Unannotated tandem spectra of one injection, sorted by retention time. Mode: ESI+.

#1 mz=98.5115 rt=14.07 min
strong (>30%): 87.0036 96.0090
medium (5-30%): 77.9975
weak (<5%): 90.9477

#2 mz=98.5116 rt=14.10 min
strong (>30%): 87.0035 96.0086
medium (5-30%): 77.9989 86.0067 97.0091
weak (<5%): 88.0033 90.9486 95.0116

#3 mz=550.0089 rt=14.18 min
strong (>30%): 115.9582 526.9939 527.4948 527.9925
medium (5-30%): 104.9350 116.9611 133.9521 133.9689 229.9218 236.9607 321.9258 346.3040 349.9460 352.8241 359.0244 439.7652 441.5232 447.9149 507.2336 522.8878 525.9971 526.4946 528.9925 536.9355 536.9984 538.0035 539.5085 550.0042

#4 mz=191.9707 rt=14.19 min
strong (>30%): 132.9574 142.9514 150.9688 167.9585 168.9491 173.9642 191.9702
medium (5-30%): 129.9535 131.9761 133.9602 142.0736 144.0199 146.9747 148.9912 149.9601 150.9319 155.9740 157.0798 158.9354 159.9580 162.9892 164.9828 166.9446 169.9590 172.9765 173.1352 179.9962 185.9793

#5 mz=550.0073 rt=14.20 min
strong (>30%): 526.9937
medium (5-30%): 133.9696 151.9786 247.9349 321.9246 526.0148 527.4924 528.0041 528.9998 536.9969 537.9998 538.4944 539.4932 540.5012
weak (<5%): 95.0075 115.9592 116.9591 177.1177 225.0418 234.9643 252.8599 381.9932 435.7729 484.7918 510.3659 526.4019 526.4897 526.9136

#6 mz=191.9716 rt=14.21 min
strong (>30%): 132.9578 150.9688 168.9775 173.9596 191.9696
medium (5-30%): 77.0581 87.0439 95.0836 120.0532 131.0798 131.9268 133.9298 135.0443 142.9524 149.9531 151.9749 152.9645 154.9558 164.0304 166.9601 167.9735 169.9482 170.9353 172.0218 174.9757 175.1159 185.9568 188.8784

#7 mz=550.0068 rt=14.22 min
strong (>30%): 526.9895
medium (5-30%): 115.9596 133.9672 222.9894 362.9208 448.8481 469.8173 508.0102 514.2793 518.0153 525.9926 526.4807 527.1516 527.4918 527.9894 528.9905 529.4788 537.0007 537.4935 537.9492 537.9938 538.5023 538.9997 539.5074 540.0082
weak (<5%): 95.0118 245.0419 523.8510

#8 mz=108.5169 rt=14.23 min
strong (>30%): 86.0064 87.0036 96.0090
medium (5-30%): 77.9971 82.0005 95.0117 95.9712 97.9506 99.0044 99.9435

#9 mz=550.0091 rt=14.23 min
strong (>30%): 526.9897 527.9926
medium (5-30%): 115.9602 116.9621 117.9610 131.9765 133.9667 166.0240 174.9613 201.9657 245.9370 288.9740 301.9088 317.3487 433.9387 454.9447 470.9741 518.5287 525.9877 526.9122 527.4939 528.9972 536.9862 537.4969 538.0035 538.1915 538.4925 541.0007

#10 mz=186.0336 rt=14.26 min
strong (>30%): 84.9572 98.9746 146.0223 158.0160 161.9694 163.0173 163.9625 181.0272
medium (5-30%): 82.0751 113.9639 117.0695 117.9810 131.0868 131.9702 140.0014 140.9973 143.9616 159.0883 162.9979 163.1190 163.9446 164.0299 164.9112 176.0244 180.9998 182.0259 182.0693 186.0314

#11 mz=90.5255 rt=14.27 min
strong (>30%): 77.9977 87.0044 88.0238
medium (5-30%): 87.0432 88.0029 89.0006

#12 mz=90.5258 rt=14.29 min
strong (>30%): 87.0033
medium (5-30%): 77.9971 79.0176 82.9942 87.0278 88.0026 88.0208

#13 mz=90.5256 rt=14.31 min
strong (>30%): 77.9987 79.0157 87.0038 88.0234
medium (5-30%): 78.9974 82.9979 87.9629 88.0449 88.1208 88.9995

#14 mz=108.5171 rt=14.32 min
strong (>30%): 86.0061 87.0032 95.0092 96.0088
medium (5-30%): 81.0471 82.9973 90.9481 95.0317 95.9419 97.9624 98.9516

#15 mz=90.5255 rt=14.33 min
strong (>30%): 79.0181 87.0042 88.0231
medium (5-30%): 78.9980 82.9940 88.0088 88.9986

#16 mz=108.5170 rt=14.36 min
strong (>30%): 77.9997 87.0035 96.0124
medium (5-30%): 78.0531

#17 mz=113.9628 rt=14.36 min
strong (>30%): 100.9428 113.9632
medium (5-30%): 90.9461 111.0166

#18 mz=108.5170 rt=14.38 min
strong (>30%): 77.9976 87.0043 96.0070
medium (5-30%): 88.0210 95.0311 99.9493 105.0172

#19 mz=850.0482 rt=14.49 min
strong (>30%): 807.9955 850.0463
medium (5-30%): 543.9680 655.9784 675.9794 809.0018
weak (<5%): 563.9868 583.9884

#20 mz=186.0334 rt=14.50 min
strong (>30%): 84.9578 98.9756 158.0113 163.0181 181.0278
medium (5-30%): 81.0708 100.9714 101.0191 103.0050 113.9637 116.9715 119.0275 119.9759 120.9852 127.9743 140.0009 140.9950 141.0142 143.9618 145.0033 157.9747 161.9719 161.9998 162.9931 164.0274 176.0248 179.9855 186.0314

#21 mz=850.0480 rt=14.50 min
strong (>30%): 808.0009 850.0439
medium (5-30%): 245.9320 675.9915 809.0073
weak (<5%): 258.9601 676.9863

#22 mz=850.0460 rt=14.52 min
strong (>30%): 808.0029
medium (5-30%): 675.9819 809.0005 850.0477
weak (<5%): 248.9147 655.9761 676.9790

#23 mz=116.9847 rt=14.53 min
strong (>30%): 98.9755 116.9857
medium (5-30%): 105.9363

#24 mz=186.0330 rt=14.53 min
strong (>30%): 98.9764 161.9703 163.0195 186.0314
medium (5-30%): 84.9589 114.9688 116.9666 117.9780 119.9495 126.0870 134.9973 139.9972 140.9642 141.9735 143.9538 145.0086 146.0208 149.1318 154.9765 158.0124 164.0283 168.9266 169.0843 170.0952 175.9811 176.0206 180.9719 181.0252

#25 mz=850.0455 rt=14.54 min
strong (>30%): 808.0013 850.0442
medium (5-30%): 675.9818 807.9120 809.0015
weak (<5%): 339.9397

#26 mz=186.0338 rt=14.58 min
strong (>30%): 98.9736 146.0192 163.0181 164.0291 176.0223 181.0267 186.0332
medium (5-30%): 81.0710 84.9629 113.9588 125.9664 125.9876 127.9768 134.9960 136.9232 140.0006 143.9564 143.9995 144.9585 144.9874 145.0051 158.0153 161.9147 161.9669 161.9943 162.9911 163.9567 167.0526

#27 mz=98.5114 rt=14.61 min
strong (>30%): 87.0033 96.0081
medium (5-30%): 76.9997 77.9989 79.0149 82.9930

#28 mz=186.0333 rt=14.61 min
strong (>30%): 98.9740 116.9834 134.9990 145.0059 146.0177 158.0087 163.0181 164.0273 181.0287
medium (5-30%): 84.9592 99.0414 117.9580 117.9830 127.9681 135.9642 138.0266 140.0007 140.9939 143.9935 144.0766 144.9802 161.9622 162.0038 163.9552 163.9779 176.0209 181.0044 181.9887

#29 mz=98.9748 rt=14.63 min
strong (>30%): 98.9743
medium (5-30%): 87.0037 96.0071
weak (<5%): 77.9956 87.0995 97.0076

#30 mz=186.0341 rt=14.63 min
strong (>30%): 98.9747 139.9985 145.0063 163.0163 164.0230 181.0289
medium (5-30%): 84.9578 99.9771 116.9856 119.0129 119.9789 122.0090 125.9874 127.9728 130.9915 136.9595 140.9978 143.9594 144.9786 145.9667 158.0100 161.9696 162.0335 163.9603 165.0308 176.0283 181.0037 186.0351

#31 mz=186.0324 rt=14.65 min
strong (>30%): 98.9740 158.0120 163.0181 181.0270
medium (5-30%): 83.0185 102.9668 116.9847 125.9847 127.9731 131.9720 140.0017 143.9505 144.9802 145.0102 146.9760 151.1083 157.9377 157.9900 161.9513 161.9807 162.0063 164.0278 168.9803 169.0855 170.9829 175.9834 181.0009 186.0321

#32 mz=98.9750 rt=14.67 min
strong (>30%): 98.9753
medium (5-30%): 87.0033 88.0255 96.0083 97.0108
weak (<5%): 74.9378 78.9930 79.0170 82.9950 88.0028 88.9530 90.9438

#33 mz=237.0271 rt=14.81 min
strong (>30%): 155.9751 173.9832 195.0128
medium (5-30%): 89.0570 90.9753 111.9840 125.9782 131.0367 132.9681 134.9910 135.0413 135.9256 136.0793 136.9301 137.9636 150.1209 150.9703 151.9660 159.0231 161.0459 177.1104 191.9623 193.9048 196.0380 197.0007 214.9946 217.9765 237.0275

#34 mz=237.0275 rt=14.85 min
strong (>30%): 98.9741 155.9738 173.9855 177.0021 197.0004
medium (5-30%): 144.9485 151.9786 153.0049 153.9744 160.9878 167.0135 173.0132 174.9866 177.9768 178.9948 179.9989 183.9111 190.9601 190.9878 193.9724 195.9279 196.0156 196.9429 207.9956 214.9569 215.9930 217.1830 222.2688

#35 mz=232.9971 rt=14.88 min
strong (>30%): 191.9682 209.9804
medium (5-30%): 94.0938 95.0166 131.9494 132.9560 141.9679 144.0906 148.9902 149.9569 150.9678 157.1208 158.9348 166.0022 173.9386 173.9631 174.9715 189.9329 189.9767 192.9763 196.1203 208.9688 210.9942 211.2116 212.9910 215.0880 217.1079 232.9973

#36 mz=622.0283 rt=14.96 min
strong (>30%): 622.0294
medium (5-30%): 103.0063 167.9993 206.9649 207.9491 228.9743 243.9381 245.9368 246.9186 271.9325 287.9449 288.9355 290.9204 309.9515 331.9458 352.9586 393.9675 413.9811 439.8960 475.9803 476.9175 478.0020 502.8986
weak (<5%): 105.0696 308.9393 351.9611 510.3414 561.7703

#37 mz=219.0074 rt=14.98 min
strong (>30%): 98.9752 116.9850 134.9975 217.1041
medium (5-30%): 84.9572 90.9483 113.9602 116.9650 119.0510 120.9480 121.1039 123.0796 129.0447 133.0997 134.9610 171.9680 173.0856 174.9880 175.9659 175.9954 176.1028 177.0089 178.9957 190.9772 192.9786 195.0142 200.1026 208.0859

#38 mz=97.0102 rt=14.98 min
strong (>30%): 77.9973 87.0043
medium (5-30%): 78.9937 80.0608 81.9369 86.0254

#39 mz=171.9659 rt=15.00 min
strong (>30%): 90.9472 132.9581 149.9608 150.9678 155.9713
medium (5-30%): 80.9935 84.9599 89.9644 90.9048 97.0278 100.9439 111.9906 113.0597 117.0581 121.0073 129.9930 131.0870 131.9502 132.9267 138.0263 138.9165 140.9495 148.9833 153.0146 156.9631 167.0149 167.9915 168.9585

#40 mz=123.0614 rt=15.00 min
strong (>30%): 78.0364 80.0496 80.9684 84.9586 96.0435 98.9792 102.9450 107.0215
medium (5-30%): 78.9830 95.0509 99.9751 102.9951 116.9846 119.0174

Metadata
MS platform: maXis
Study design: Untargeted metabolomics of mouse tissues (feces, cecum, small and fetal intestine, placenta, brain) in a murine model of autism. Dams were given Streptococcus or saline, and PIC or saline control treatments, and offspring and maternal samples were profiled.
Run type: blank
Study: CalTech murine model autism study
Keywords: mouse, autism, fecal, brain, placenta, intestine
